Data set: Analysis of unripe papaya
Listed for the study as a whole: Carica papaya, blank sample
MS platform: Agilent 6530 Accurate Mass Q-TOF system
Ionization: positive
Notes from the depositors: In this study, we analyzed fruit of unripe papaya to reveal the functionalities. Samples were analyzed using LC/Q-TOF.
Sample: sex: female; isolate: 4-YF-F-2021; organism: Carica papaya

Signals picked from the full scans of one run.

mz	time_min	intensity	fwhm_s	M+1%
600.863	1.64	1.7e3	3	62
458.859	1.64	1.5e3	5	-
543.874	1.64	1.5e3	3	-
372.953	1.64	1.3e3	5	-
598.868	1.64	1.2e3	4	63
244.002	1.65	3.0e3	2	-
656.864	1.65	2.8e3	5	-
268.013	1.65	2.6e3	6	-
271.947	1.65	2.3e3	5	-
654.860	1.65	2.3e3	5	-
526.900	1.65	2.2e3	4	-
229.000	1.65	2.1e3	5	-
401.900	1.65	1.9e3	2	-
525.903	1.65	1.6e3	3	-
139.972	1.65	1.6e3	6	-
583.890	1.65	1.2e3	5	-
251.160	1.65	3.6e3	7	-
263.932	1.65	2.7e3	6	-
528.875	1.65	2.1e3	5	-
154.964	1.65	1.6e3	3	-
146.993	1.65	1.5e3	5	-
627.863	1.65	1.4e3	2	-
128.115	1.65	1.3e3	10	-
452.900	1.65	1.2e3	4	-
470.902	1.65	1.2e3	3	-
297.942	1.65	2.7e3	5	-
265.930	1.65	1.8e3	5	-
108.962	1.66	3.1e3	6	-
300.044	1.66	2.3e3	6	-
230.889	1.66	2.2e3	5	-
355.957	1.66	1.4e3	2	-
311.972	1.66	1.2e3	6	-
234.179	1.66	2.3e3	3	-
427.902	1.67	2.2e3	2	-
257.938	1.67	1.9e3	2	-
140.960	1.67	1.8e3	3	-
229.004	1.67	1.4e3	2	-
293.180	1.67	2.7e3	5	27
114.101	1.67	1.1e3	6	-
158.003	1.70	1.4e3	2	-
153.948	1.70	1.1e3	7	-
307.194	1.71	1.8e3	5	-
140.957	1.71	1.8e3	2	-
130.965	1.71	1.4e3	5	-
218.147	1.72	1.3e3	3	-
257.194	1.72	2.0e3	4	-
84.080	1.72	1.4e3	6	-
350.225	1.72	1.5e3	4	-
129.100	1.72	1.5e3	5	-
246.176	1.73	2.9e3	6	-
169.093	1.73	2.5e3	3	-
146.159	1.73	1.7e3	2	-
128.952	1.73	1.3e3	4	-
158.001	1.74	2.3e3	3	-
215.089	1.74	1.3e3	2	-
123.594	1.74	1.2e3	5	-
308.116	1.74	2.0e3	3	-
291.153	1.74	1.5e3	4	-
300.118	1.75	1.6e3	3	-
224.043	1.75	1.4e3	2	-
319.154	1.75	1.2e3	3	-
304.149	1.76	2.5e3	4	-
116.070	1.76	1.7e3	5	-
181.089	1.76	1.3e3	4	-
318.127	1.77	3.7e3	4	-
338.182	1.77	1.9e3	2	-
347.120	1.77	1.3e3	2	-
336.841	1.78	2.5e3	4	-
420.957	1.78	1.2e3	1	-
420.804	1.78	1.2e3	4	-
399.909	1.78	1.7e3	2	-
202.031	1.78	1.6e3	3	-
233.984	1.78	1.3e3	2	-
410.984	1.78	1.2e3	6	-
236.904	1.79	3.2e3	3	22
588.875	1.79	1.3e3	1	-
504.764	1.79	1.2e3	3	-
488.786	1.79	3.7e3	3	22
334.990	1.79	2.7e3	4	-
302.061	1.79	2.5e3	4	-
315.948	1.79	2.0e3	3	-
502.910	1.79	1.6e3	2	-
418.043	1.79	1.2e3	3	-
352.814	1.79	2.2e3	4	-
545.731	1.79	1.8e3	3	-
390.942	1.79	1.7e3	3	-
651.788	1.79	1.6e3	3	-
420.951	1.79	1.5e3	2	-
672.829	1.79	1.2e3	3	-
404.825	1.80	2.6e3	3	-
586.872	1.80	2.2e3	3	-
656.708	1.80	1.8e3	3	-
406.824	1.80	1.3e3	4	-
418.951	1.80	3.5e3	3	-
610.714	1.80	3.3e3	3	-
358.832	1.80	3.1e3	3	-
276.871	1.80	2.1e3	3	-
670.833	1.80	2.0e3	4	-
1130.459	1.80	1.5e3	2	-
836.593	1.80	1.2e3	1	-
